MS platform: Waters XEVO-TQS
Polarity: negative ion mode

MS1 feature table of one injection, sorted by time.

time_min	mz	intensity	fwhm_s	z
3.06	255.221	1.1e6	31	-
3.06	169.351	9.2e5	37	-
3.09	283.459	1.6e6	24	-
3.09	227.495	1.3e6	12	-
3.09	135.731	9.4e5	29	-
3.09	190.931	9.2e5	14	-
3.09	297.418	8.5e5	39	-
3.09	207.836	6.9e5	12	-
3.13	123.883	1.9e6	20	-
3.13	297.162	1.4e6	20	-
3.13	62.339	1.2e6	12	-
3.13	123.691	1.1e6	24	-
3.13	228.327	1.1e6	18	-
3.16	296.009	8.9e5	16	-
3.19	325.527	1.5e6	16	-
3.23	147.001	5.4e6	14	-
3.23	311.248	2.3e6	24	-
3.23	215.008	1.0e6	16	-
3.23	215.969	9.8e5	18	-
3.23	208.156	9.3e5	10	-
3.26	283.011	2.1e6	35	-
3.26	283.395	1.6e6	22	-
3.26	178.764	1.3e6	14	-
3.26	123.947	1.1e6	33	-
3.26	282.947	8.7e5	12	-
3.30	296.777	2.0e6	18	-
3.30	310.864	1.7e6	27	-
3.30	194.709	1.4e6	24	-
3.30	126.637	1.3e6	16	-
3.30	212.575	9.8e5	12	-
3.33	338.973	1.8e6	43	-
3.33	283.267	1.6e6	35	-
3.33	296.970	1.1e6	12	-
3.33	228.903	1.0e6	14	-
3.36	339.293	1.2e6	55	-
3.36	135.603	1.0e6	16	-
3.36	190.867	1.0e6	20	-
3.36	172.745	6.4e5	10	-
3.40	190.803	1.5e6	22	-
3.40	126.765	1.2e6	31	-
3.40	219.042	9.3e5	18	-
3.43	255.349	1.0e6	12	-
3.43	282.819	8.3e5	24	-
3.43	232.938	7.6e5	20	-
3.50	311.376	2.0e6	47	-
3.50	124.011	9.1e5	37	-
3.53	339.549	2.2e6	16	-
3.53	311.440	1.6e6	33	-
3.53	146.361	1.2e6	31	-
3.53	125.676	1.0e6	22	-
3.57	163.139	1.5e6	33	-
3.57	172.937	1.1e6	12	-
3.57	228.327	9.8e5	24	-
3.57	312.401	7.0e5	14	-
3.57	117.095	6.6e5	33	-
3.60	60.994	2.4e6	14	-
3.60	339.229	1.2e6	71	-
3.60	297.034	1.2e6	29	-
3.60	190.675	1.1e6	22	-
3.60	750.382	1.1e6	20	-
3.64	94.745	2.7e6	37	-
3.64	255.285	1.6e6	24	-
3.64	60.930	1.5e6	51	-
3.64	62.339	1.1e6	12	-
3.67	283.203	1.8e6	104	-
3.67	207.900	1.5e6	12	-
3.67	283.331	1.5e6	45	-
3.67	296.970	9.4e5	33	-
3.70	282.947	1.7e6	18	-
3.70	212.767	1.4e6	22	-
3.70	254.773	1.2e6	29	-
3.70	135.859	9.9e5	16	-
3.70	208.028	7.7e5	14	-
3.74	254.901	1.6e6	29	-
3.74	255.221	1.6e6	29	-
3.74	123.755	1.3e6	22	-
3.74	215.840	1.1e6	37	-
3.77	60.802	1.9e6	29	-
3.77	172.616	1.6e6	18	-
3.77	283.523	9.2e5	24	-
3.77	124.139	8.9e5	24	-
3.81	229.096	7.9e5	20	-
3.84	94.937	3.2e6	8	-
3.84	228.263	2.2e6	22	-
3.84	324.630	1.4e6	31	-
3.84	785.464	1.3e6	14	-
3.84	126.061	1.2e6	35	-
3.84	233.002	1.0e6	18	-
3.87	255.413	1.8e6	37	-
3.87	339.357	1.3e6	59	-
3.87	283.459	1.3e6	49	-
3.87	97.114	1.0e6	12	-
3.87	60.546	1.0e6	16	-
3.87	136.051	8.6e5	18	-
3.91	61.186	1.4e6	14	-
3.91	339.165	1.3e6	41	-
3.91	296.841	9.7e5	47	-
3.94	233.130	9.4e5	20	-
3.94	194.645	8.3e5	16	-
3.98	255.029	1.3e6	63	-
